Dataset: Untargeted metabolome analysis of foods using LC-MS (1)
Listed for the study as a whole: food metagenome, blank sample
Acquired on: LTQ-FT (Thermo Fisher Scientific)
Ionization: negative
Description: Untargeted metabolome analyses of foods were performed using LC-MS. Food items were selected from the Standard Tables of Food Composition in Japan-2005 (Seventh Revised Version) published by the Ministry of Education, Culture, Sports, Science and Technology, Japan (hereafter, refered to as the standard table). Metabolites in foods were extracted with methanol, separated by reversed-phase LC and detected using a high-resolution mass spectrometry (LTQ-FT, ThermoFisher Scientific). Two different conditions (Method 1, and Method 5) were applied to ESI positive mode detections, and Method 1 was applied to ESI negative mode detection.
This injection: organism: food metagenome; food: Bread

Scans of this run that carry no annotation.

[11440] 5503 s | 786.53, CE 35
283.31 (57), 415.28 (38), 417.30 (52), 419.35 (151), 420.41 (35), 437.43 (46), 699.47 (999), 700.43 (417)

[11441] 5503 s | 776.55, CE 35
688.62 (43), 716.42 (999)

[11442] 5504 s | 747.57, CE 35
661.48 (42), 687.76 (95), 688.62 (999)

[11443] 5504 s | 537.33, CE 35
253.19 (93), 255.22 (325), 490.64 (75), 491.25 (999)

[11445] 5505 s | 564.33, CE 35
504.35 (999), 517.08 (44)

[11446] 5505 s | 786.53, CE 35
283.29 (54), 415.22 (44), 417.29 (40), 419.35 (156), 420.37 (37), 437.33 (43), 699.44 (999), 700.43 (430)

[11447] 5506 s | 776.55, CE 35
716.43 (999)

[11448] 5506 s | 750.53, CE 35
690.66 (201), 691.47 (999)

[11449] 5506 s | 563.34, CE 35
253.14 (70), 281.27 (558), 517.13 (999)

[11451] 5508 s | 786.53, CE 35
283.33 (72), 415.35 (43), 417.26 (49), 419.32 (151), 420.44 (47), 437.19 (38), 699.45 (999), 700.46 (552)

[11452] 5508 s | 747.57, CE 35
687.58 (999)

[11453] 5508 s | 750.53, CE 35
690.73 (199), 691.58 (999)

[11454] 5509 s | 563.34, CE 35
253.21 (45), 281.26 (477), 502.30 (33), 517.12 (999)

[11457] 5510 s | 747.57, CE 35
687.58 (999)

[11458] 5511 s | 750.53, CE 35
690.50 (349), 691.47 (999)

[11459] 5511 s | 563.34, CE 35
253.14 (48), 281.24 (468), 517.16 (999)

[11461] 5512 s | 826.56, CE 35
766.46 (758), 767.48 (999)

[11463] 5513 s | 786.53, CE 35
283.37 (63), 415.28 (36), 419.31 (133), 437.36 (36), 699.50 (999)

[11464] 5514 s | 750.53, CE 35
689.74 (297), 690.48 (999)

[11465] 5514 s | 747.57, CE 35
687.59 (999)

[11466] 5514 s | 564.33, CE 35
504.36 (999), 505.31 (116), 518.24 (34)

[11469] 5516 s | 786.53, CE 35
283.30 (70), 415.25 (33), 417.27 (34), 419.37 (121), 437.27 (40), 699.42 (999)

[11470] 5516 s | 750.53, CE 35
689.69 (242), 690.48 (999)

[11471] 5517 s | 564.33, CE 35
504.34 (999), 505.33 (96)

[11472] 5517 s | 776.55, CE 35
716.65 (244), 717.50 (999)

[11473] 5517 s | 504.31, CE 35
279.25 (999), 307.40 (292)

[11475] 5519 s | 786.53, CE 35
279.36 (33), 283.32 (72), 415.34 (32), 417.29 (39), 419.31 (122), 437.32 (41), 699.41 (999)

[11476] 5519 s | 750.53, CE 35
689.73 (335), 690.46 (999)

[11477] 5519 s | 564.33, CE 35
504.36 (999), 505.31 (185)

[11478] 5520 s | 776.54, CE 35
716.62 (350), 717.58 (999)
